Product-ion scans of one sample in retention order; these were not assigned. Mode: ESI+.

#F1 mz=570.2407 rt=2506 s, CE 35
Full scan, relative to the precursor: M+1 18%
| m/z | rel. int. |
|---|---|
| 230.938 | 31 |
| 248.866 | 46 |
| 260.846 | 6 |
| 284.904 | 5 |
| 302.897 | 5 |
| 388.952 | 50 |
| 390.004 | 7 |
| 406.264 | 15 |
| 406.872 | 88 |
| 407.963 | 8 |
| 424.745 | 100 |
| 425.883 | 8 |
| 460.066 | 5 |
| 535.032 | 14 |

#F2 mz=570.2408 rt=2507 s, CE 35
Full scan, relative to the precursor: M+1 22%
| m/z | rel. int. |
|---|---|
| 230.894 | 39 |
| 248.850 | 48 |
| 260.909 | 8 |
| 302.861 | 10 |
| 388.867 | 56 |
| 389.903 | 5 |
| 406.259 | 17 |
| 406.866 | 94 |
| 407.872 | 6 |
| 424.761 | 100 |
| 425.788 | 7 |
| 460.053 | 7 |
| 534.929 | 7 |
| 553.182 | 6 |

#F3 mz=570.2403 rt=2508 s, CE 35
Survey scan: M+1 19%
| m/z | rel. int. |
|---|---|
| 230.923 | 38 |
| 248.808 | 39 |
| 302.945 | 8 |
| 320.851 | 6 |
| 370.939 | 9 |
| 388.892 | 56 |
| 389.990 | 11 |
| 406.217 | 8 |
| 406.847 | 93 |
| 407.910 | 13 |
| 424.779 | 100 |
| 425.986 | 7 |
| 535.028 | 7 |
| 552.943 | 12 |

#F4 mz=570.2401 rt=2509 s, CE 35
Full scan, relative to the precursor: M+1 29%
| m/z | rel. int. |
|---|---|
| 230.935 | 32 |
| 248.232 | 5 |
| 248.891 | 37 |
| 302.685 | 7 |
| 370.828 | 10 |
| 388.881 | 49 |
| 389.978 | 5 |
| 406.801 | 100 |
| 407.853 | 11 |
| 424.675 | 80 |
| 425.907 | 7 |
| 460.093 | 6 |
| 534.767 | 5 |
| 552.762 | 6 |

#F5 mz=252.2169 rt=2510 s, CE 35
| m/z | rel. int. |
|---|---|
| 207.018 | 100 |
| 208.019 | 10 |

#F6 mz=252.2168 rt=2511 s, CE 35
| m/z | rel. int. |
|---|---|
| 207.047 | 100 |
| 208.080 | 6 |

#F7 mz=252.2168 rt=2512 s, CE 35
| m/z | rel. int. |
|---|---|
| 207.049 | 100 |
| 208.087 | 8 |

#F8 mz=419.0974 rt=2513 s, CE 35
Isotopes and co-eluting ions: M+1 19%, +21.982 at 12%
| m/z | rel. int. |
|---|---|
| 287.005 | 100 |

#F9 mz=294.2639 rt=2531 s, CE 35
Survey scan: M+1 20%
| m/z | rel. int. |
|---|---|
| 248.975 | 100 |
| 249.998 | 7 |

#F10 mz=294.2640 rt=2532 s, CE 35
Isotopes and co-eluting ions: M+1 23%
| m/z | rel. int. |
|---|---|
| 249.041 | 100 |
| 250.076 | 8 |

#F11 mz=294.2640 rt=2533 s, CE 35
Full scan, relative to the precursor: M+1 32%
| m/z | rel. int. |
|---|---|
| 249.040 | 100 |
| 250.074 | 10 |

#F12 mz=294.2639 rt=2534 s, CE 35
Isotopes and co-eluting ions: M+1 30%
| m/z | rel. int. |
|---|---|
| 249.009 | 100 |
| 250.096 | 9 |

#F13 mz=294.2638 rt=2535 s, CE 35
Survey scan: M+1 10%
| m/z | rel. int. |
|---|---|
| 249.000 | 100 |
| 250.061 | 7 |

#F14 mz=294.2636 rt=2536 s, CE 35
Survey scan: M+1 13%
| m/z | rel. int. |
|---|---|
| 248.997 | 100 |
| 249.997 | 8 |

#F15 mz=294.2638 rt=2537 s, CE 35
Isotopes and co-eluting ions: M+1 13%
| m/z | rel. int. |
|---|---|
| 249.017 | 100 |
| 250.052 | 8 |

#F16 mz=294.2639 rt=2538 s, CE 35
| m/z | rel. int. |
|---|---|
| 249.079 | 100 |
| 250.052 | 9 |

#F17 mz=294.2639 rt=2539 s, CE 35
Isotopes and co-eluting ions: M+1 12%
| m/z | rel. int. |
|---|---|
| 249.059 | 100 |
| 250.125 | 9 |

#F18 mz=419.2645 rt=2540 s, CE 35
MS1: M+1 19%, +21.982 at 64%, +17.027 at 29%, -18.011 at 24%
| m/z | rel. int. |
|---|---|
| 143.089 | 13 |
| 157.060 | 3 |
| 221.108 | 21 |
| 238.979 | 61 |
| 256.923 | 9 |
| 287.108 | 100 |
| 288.029 | 5 |
| 305.113 | 6 |
| 383.051 | 10 |
| 400.289 | 7 |
| 400.912 | 37 |

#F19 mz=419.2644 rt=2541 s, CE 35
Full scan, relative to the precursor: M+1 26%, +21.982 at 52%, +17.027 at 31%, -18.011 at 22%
| m/z | rel. int. |
|---|---|
| 143.085 | 18 |
| 157.024 | 5 |
| 203.176 | 14 |
| 221.153 | 37 |
| 238.975 | 94 |
| 257.008 | 11 |
| 287.058 | 100 |
| 304.994 | 6 |
| 372.071 | 3 |
| 383.214 | 20 |
| 400.261 | 13 |
| 400.878 | 59 |

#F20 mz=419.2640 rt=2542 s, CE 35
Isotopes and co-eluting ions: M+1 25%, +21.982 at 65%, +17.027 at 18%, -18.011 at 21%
| m/z | rel. int. |
|---|---|
| 143.061 | 19 |
| 203.161 | 12 |
| 221.100 | 37 |
| 239.007 | 100 |
| 256.958 | 10 |
| 287.059 | 70 |
| 304.917 | 7 |
| 383.030 | 21 |
| 400.289 | 19 |
| 401.054 | 62 |

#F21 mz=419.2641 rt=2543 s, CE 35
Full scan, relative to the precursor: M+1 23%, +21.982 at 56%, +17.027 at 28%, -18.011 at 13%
| m/z | rel. int. |
|---|---|
| 143.073 | 21 |
| 203.162 | 14 |
| 221.100 | 37 |
| 239.024 | 100 |
| 256.785 | 15 |
| 287.053 | 59 |
| 305.151 | 7 |
| 383.054 | 21 |
| 400.068 | 6 |
| 400.890 | 72 |

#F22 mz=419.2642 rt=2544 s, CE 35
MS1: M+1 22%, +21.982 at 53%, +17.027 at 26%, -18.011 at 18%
| m/z | rel. int. |
|---|---|
| 143.082 | 21 |
| 157.173 | 6 |
| 203.121 | 13 |
| 221.116 | 37 |
| 239.051 | 100 |
| 256.856 | 17 |
| 287.021 | 51 |
| 304.938 | 7 |
| 383.082 | 21 |
| 400.859 | 73 |

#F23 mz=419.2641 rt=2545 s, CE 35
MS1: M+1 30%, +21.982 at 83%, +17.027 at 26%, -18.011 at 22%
| m/z | rel. int. |
|---|---|
| 143.037 | 22 |
| 157.095 | 4 |
| 203.193 | 14 |
| 221.110 | 40 |
| 238.967 | 100 |
| 256.788 | 16 |
| 287.121 | 51 |
| 305.065 | 7 |
| 365.111 | 3 |
| 383.172 | 21 |
| 400.296 | 12 |
| 400.956 | 62 |

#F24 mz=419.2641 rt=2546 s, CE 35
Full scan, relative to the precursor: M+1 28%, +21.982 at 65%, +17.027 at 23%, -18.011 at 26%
| m/z | rel. int. |
|---|---|
| 143.085 | 18 |
| 157.143 | 4 |
| 203.109 | 13 |
| 221.170 | 42 |
| 239.019 | 100 |
| 256.905 | 12 |
| 287.063 | 54 |
| 305.012 | 7 |
| 383.099 | 25 |
| 400.210 | 10 |
| 400.982 | 66 |

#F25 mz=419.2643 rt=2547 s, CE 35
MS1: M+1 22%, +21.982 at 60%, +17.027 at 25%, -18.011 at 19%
| m/z | rel. int. |
|---|---|
| 143.092 | 22 |
| 157.155 | 5 |
| 203.196 | 15 |
| 221.212 | 43 |
| 239.014 | 100 |
| 256.855 | 12 |
| 287.074 | 59 |
| 304.881 | 8 |
| 365.180 | 3 |
| 383.064 | 26 |
| 400.175 | 9 |
| 400.841 | 67 |

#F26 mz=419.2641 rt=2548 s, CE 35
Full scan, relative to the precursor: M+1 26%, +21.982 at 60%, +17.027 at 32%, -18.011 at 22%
| m/z | rel. int. |
|---|---|
| 143.124 | 20 |
| 157.033 | 6 |
| 203.109 | 16 |
| 221.145 | 39 |
| 239.032 | 100 |
| 256.893 | 14 |
| 287.074 | 78 |
| 287.959 | 4 |
| 305.040 | 8 |
| 365.179 | 4 |
| 383.077 | 22 |
| 400.871 | 80 |

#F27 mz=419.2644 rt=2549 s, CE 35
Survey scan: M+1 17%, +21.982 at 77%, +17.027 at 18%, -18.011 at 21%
| m/z | rel. int. |
|---|---|
| 143.147 | 21 |
| 156.956 | 5 |
| 221.195 | 40 |
| 238.979 | 100 |
| 257.095 | 14 |
| 287.144 | 100 |
| 305.012 | 8 |
| 365.253 | 3 |
| 372.203 | 3 |
| 383.119 | 26 |
| 400.049 | 13 |
| 400.849 | 67 |

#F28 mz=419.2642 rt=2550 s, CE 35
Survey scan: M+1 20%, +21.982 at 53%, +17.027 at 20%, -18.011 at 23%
| m/z | rel. int. |
|---|---|
| 143.144 | 16 |
| 157.022 | 4 |
| 221.099 | 31 |
| 239.062 | 77 |
| 257.024 | 11 |
| 287.115 | 100 |
| 305.017 | 7 |
| 372.256 | 3 |
| 383.204 | 21 |
| 400.272 | 7 |
| 400.992 | 58 |

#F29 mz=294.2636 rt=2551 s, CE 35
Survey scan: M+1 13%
| m/z | rel. int. |
|---|---|
| 248.974 | 100 |
| 250.073 | 8 |

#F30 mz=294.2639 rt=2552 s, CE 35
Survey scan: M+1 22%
| m/z | rel. int. |
|---|---|
| 249.081 | 100 |
| 250.069 | 6 |

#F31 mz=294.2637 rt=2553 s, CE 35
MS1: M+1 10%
| m/z | rel. int. |
|---|---|
| 249.073 | 100 |
| 250.047 | 5 |

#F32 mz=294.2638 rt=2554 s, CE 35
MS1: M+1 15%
| m/z | rel. int. |
|---|---|
| 248.995 | 100 |
| 250.083 | 8 |

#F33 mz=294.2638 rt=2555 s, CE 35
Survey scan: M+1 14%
| m/z | rel. int. |
|---|---|
| 249.024 | 100 |
| 250.004 | 10 |

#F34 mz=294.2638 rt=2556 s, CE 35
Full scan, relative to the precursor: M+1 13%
| m/z | rel. int. |
|---|---|
| 249.006 | 100 |
| 250.139 | 9 |

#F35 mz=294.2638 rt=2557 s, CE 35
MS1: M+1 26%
| m/z | rel. int. |
|---|---|
| 249.065 | 100 |
| 250.080 | 7 |

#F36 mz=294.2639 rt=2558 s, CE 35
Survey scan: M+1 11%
| m/z | rel. int. |
|---|---|
| 249.000 | 100 |
| 250.043 | 5 |

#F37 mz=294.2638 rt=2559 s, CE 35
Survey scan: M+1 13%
| m/z | rel. int. |
|---|---|
| 249.065 | 100 |
| 250.096 | 11 |

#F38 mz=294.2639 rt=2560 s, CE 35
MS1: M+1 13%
| m/z | rel. int. |
|---|---|
| 249.006 | 100 |
| 249.995 | 5 |

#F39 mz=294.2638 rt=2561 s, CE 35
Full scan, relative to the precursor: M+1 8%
| m/z | rel. int. |
|---|---|
| 249.068 | 100 |
| 250.025 | 9 |

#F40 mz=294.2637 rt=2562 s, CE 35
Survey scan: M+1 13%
| m/z | rel. int. |
|---|---|
| 249.031 | 100 |
| 250.140 | 8 |

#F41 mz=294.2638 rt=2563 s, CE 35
| m/z | rel. int. |
|---|---|
| 249.000 | 100 |
| 250.127 | 9 |

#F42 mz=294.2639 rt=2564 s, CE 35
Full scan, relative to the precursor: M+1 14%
| m/z | rel. int. |
|---|---|
| 248.963 | 100 |
| 250.089 | 8 |

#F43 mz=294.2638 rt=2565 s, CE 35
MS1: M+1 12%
| m/z | rel. int. |
|---|---|
| 248.983 | 100 |
| 250.091 | 6 |

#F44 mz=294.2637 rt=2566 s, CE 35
| m/z | rel. int. |
|---|---|
| 249.004 | 100 |
| 250.051 | 9 |

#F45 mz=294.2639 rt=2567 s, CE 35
| m/z | rel. int. |
|---|---|
| 249.029 | 100 |
| 250.082 | 8 |

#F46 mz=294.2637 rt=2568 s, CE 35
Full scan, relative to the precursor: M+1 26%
| m/z | rel. int. |
|---|---|
| 249.059 | 100 |
| 250.021 | 6 |

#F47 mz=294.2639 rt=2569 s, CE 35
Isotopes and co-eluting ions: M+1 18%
| m/z | rel. int. |
|---|---|
| 249.069 | 100 |
| 250.191 | 8 |

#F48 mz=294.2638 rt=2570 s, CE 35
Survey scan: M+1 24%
| m/z | rel. int. |
|---|---|
| 249.070 | 100 |
| 250.145 | 9 |

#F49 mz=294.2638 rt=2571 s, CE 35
| m/z | rel. int. |
|---|---|
| 249.037 | 100 |
| 250.169 | 9 |

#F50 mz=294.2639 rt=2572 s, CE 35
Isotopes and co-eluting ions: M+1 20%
| m/z | rel. int. |
|---|---|
| 173.071 | 3 |
| 249.050 | 100 |
| 250.169 | 10 |

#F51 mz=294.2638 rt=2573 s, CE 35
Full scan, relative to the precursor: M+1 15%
| m/z | rel. int. |
|---|---|
| 249.045 | 100 |
| 250.098 | 6 |

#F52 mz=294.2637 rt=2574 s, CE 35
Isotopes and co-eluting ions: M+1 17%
| m/z | rel. int. |
|---|---|
| 249.064 | 100 |
| 250.036 | 9 |

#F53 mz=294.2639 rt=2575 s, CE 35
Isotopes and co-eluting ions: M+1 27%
| m/z | rel. int. |
|---|---|
| 249.035 | 100 |
| 250.150 | 9 |

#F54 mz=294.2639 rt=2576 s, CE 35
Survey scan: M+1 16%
| m/z | rel. int. |
|---|---|
| 173.076 | 3 |
| 249.014 | 100 |
| 249.989 | 8 |

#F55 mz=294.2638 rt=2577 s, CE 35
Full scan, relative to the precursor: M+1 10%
| m/z | rel. int. |
|---|---|
| 249.033 | 100 |
| 250.004 | 11 |

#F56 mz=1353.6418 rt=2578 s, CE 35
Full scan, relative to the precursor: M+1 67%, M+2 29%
| m/z | rel. int. |
|---|---|
| 423.337 | 16 |
| 441.377 | 20 |
| 581.391 | 37 |
| 599.218 | 69 |
| 617.130 | 20 |
| 778.970 | 10 |
| 797.133 | 13 |
| 1189.472 | 13 |
| 1190.461 | 12 |
| 1206.952 | 100 |
| 1210.764 | 9 |
| 1222.195 | 13 |
| 1307.612 | 9 |
| 1333.327 | 9 |

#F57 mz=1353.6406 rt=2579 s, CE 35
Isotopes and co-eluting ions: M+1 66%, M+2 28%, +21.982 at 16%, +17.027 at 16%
| m/z | rel. int. |
|---|---|
| 423.380 | 17 |
| 441.306 | 18 |
| 581.390 | 24 |
| 599.208 | 49 |
| 616.915 | 26 |
| 635.108 | 6 |
| 797.127 | 21 |
| 919.250 | 7 |
| 1045.394 | 10 |
| 1189.824 | 7 |
| 1190.592 | 7 |
| 1206.946 | 100 |
| 1210.603 | 6 |
| 1334.586 | 7 |

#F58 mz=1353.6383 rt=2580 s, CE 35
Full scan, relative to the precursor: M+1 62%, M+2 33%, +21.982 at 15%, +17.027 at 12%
| m/z | rel. int. |
|---|---|
| 410.688 | 23 |
| 423.253 | 30 |
| 441.180 | 23 |
| 581.214 | 46 |
| 599.192 | 82 |
| 617.073 | 36 |
| 634.970 | 11 |
| 797.181 | 14 |
| 1045.682 | 14 |
| 1190.713 | 12 |
| 1206.227 | 14 |
| 1207.012 | 100 |
| 1209.588 | 20 |
| 1334.688 | 11 |

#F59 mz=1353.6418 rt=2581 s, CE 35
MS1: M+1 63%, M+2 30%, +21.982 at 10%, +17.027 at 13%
| m/z | rel. int. |
|---|---|
| 423.371 | 18 |
| 441.290 | 16 |
| 556.960 | 17 |
| 581.422 | 28 |
| 599.203 | 57 |
| 616.893 | 24 |
| 797.011 | 15 |
| 942.926 | 12 |
| 1027.882 | 16 |
| 1190.314 | 19 |
| 1206.742 | 100 |
| 1207.345 | 16 |
| 1210.605 | 24 |
| 1308.327 | 13 |

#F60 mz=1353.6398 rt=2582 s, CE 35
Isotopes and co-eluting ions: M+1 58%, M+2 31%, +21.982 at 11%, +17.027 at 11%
| m/z | rel. int. |
|---|---|
| 423.383 | 41 |
| 441.040 | 15 |
| 581.381 | 57 |
| 599.169 | 84 |
| 617.058 | 51 |
| 634.901 | 13 |
| 797.191 | 20 |
| 1044.414 | 14 |
| 1190.414 | 26 |
| 1191.486 | 18 |
| 1192.575 | 13 |
| 1206.526 | 27 |
| 1207.138 | 100 |
| 1316.216 | 15 |

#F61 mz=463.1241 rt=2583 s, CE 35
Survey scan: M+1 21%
| m/z | rel. int. |
|---|---|
| 317.091 | 100 |

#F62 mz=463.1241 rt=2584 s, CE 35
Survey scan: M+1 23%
| m/z | rel. int. |
|---|---|
| 317.133 | 100 |

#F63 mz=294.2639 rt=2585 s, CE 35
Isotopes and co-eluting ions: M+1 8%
| m/z | rel. int. |
|---|---|
| 249.071 | 100 |
| 250.139 | 12 |

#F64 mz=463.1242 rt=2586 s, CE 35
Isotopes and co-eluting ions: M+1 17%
| m/z | rel. int. |
|---|---|
| 317.124 | 100 |

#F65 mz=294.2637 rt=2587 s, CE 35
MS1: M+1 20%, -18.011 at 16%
| m/z | rel. int. |
|---|---|
| 249.065 | 100 |
| 250.044 | 7 |

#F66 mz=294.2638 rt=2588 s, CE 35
| m/z | rel. int. |
|---|---|
| 248.980 | 100 |
| 250.106 | 11 |

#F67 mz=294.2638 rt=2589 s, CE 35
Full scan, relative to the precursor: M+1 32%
| m/z | rel. int. |
|---|---|
| 249.028 | 100 |
| 250.102 | 9 |

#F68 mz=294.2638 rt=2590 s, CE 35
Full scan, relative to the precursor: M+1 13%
| m/z | rel. int. |
|---|---|
| 249.069 | 100 |
| 250.053 | 7 |

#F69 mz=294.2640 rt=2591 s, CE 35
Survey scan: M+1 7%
| m/z | rel. int. |
|---|---|
| 249.040 | 100 |
| 250.041 | 9 |

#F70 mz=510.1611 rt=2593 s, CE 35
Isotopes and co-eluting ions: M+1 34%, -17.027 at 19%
| m/z | rel. int. |
|---|---|
| 331.045 | 100 |
| 492.516 | 14 |

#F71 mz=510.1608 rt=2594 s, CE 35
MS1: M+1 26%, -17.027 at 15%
| m/z | rel. int. |
|---|---|
| 331.072 | 100 |
| 492.464 | 14 |

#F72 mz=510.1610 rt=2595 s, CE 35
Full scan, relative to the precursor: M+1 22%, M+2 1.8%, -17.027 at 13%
| m/z | rel. int. |
|---|---|
| 331.128 | 100 |
| 492.589 | 13 |

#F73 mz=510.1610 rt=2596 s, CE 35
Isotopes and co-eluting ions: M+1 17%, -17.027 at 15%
| m/z | rel. int. |
|---|---|
| 331.106 | 100 |
| 492.567 | 13 |

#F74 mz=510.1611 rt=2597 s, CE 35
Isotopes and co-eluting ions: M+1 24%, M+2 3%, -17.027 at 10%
| m/z | rel. int. |
|---|---|
| 301.090 | 4 |
| 331.064 | 100 |
| 492.585 | 11 |

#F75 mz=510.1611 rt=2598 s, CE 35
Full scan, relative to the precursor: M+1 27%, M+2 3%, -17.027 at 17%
| m/z | rel. int. |
|---|---|
| 301.146 | 3 |
| 331.128 | 100 |
| 492.466 | 15 |

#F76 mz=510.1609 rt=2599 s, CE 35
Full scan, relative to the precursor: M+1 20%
| m/z | rel. int. |
|---|---|
| 301.136 | 5 |
| 331.107 | 100 |
| 492.518 | 14 |

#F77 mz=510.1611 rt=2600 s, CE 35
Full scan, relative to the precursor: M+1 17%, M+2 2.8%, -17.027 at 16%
| m/z | rel. int. |
|---|---|
| 301.222 | 7 |
| 331.098 | 100 |
| 491.872 | 4 |
| 492.583 | 13 |

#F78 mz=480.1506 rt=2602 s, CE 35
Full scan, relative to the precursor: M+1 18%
| m/z | rel. int. |
|---|---|
| 301.090 | 100 |

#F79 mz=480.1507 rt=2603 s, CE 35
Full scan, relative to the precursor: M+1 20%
| m/z | rel. int. |
|---|---|
| 301.106 | 100 |

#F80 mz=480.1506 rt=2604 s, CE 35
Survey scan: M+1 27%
| m/z | rel. int. |
|---|---|
| 301.114 | 100 |

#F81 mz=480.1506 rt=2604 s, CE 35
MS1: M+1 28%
| m/z | rel. int. |
|---|---|
| 301.109 | 100 |

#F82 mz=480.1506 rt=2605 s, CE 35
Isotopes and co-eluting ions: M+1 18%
| m/z | rel. int. |
|---|---|
| 301.124 | 100 |

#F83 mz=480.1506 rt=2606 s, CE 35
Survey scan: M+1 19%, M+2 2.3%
| m/z | rel. int. |
|---|---|
| 301.116 | 100 |

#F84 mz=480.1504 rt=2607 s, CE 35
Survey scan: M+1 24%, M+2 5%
| m/z | rel. int. |
|---|---|
| 301.107 | 100 |

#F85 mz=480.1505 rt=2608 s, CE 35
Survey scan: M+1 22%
| m/z | rel. int. |
|---|---|
| 301.109 | 100 |

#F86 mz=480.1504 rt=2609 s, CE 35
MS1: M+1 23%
| m/z | rel. int. |
|---|---|
| 301.126 | 100 |

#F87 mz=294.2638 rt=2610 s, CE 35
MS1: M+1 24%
| m/z | rel. int. |
|---|---|
| 249.064 | 100 |
| 250.185 | 6 |

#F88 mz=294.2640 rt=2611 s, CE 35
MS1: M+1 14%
| m/z | rel. int. |
|---|---|
| 248.985 | 100 |
| 249.994 | 9 |

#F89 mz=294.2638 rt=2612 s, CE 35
| m/z | rel. int. |
|---|---|
| 249.009 | 100 |
| 250.015 | 7 |

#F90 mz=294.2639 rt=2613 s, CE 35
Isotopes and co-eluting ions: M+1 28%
| m/z | rel. int. |
|---|---|
| 249.034 | 100 |
| 250.101 | 6 |

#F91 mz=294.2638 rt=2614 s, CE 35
| m/z | rel. int. |
|---|---|
| 249.064 | 100 |
| 250.124 | 8 |

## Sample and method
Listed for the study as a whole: Lotus japonicus, blank sample
MS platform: LTQ-FT (Thermo Fisher Scientific)
Run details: ecotype: MG-20; tissue: flower; organism: Lotus japonicus
Project: Lotus japonicus flower metabolite analysis
Accession: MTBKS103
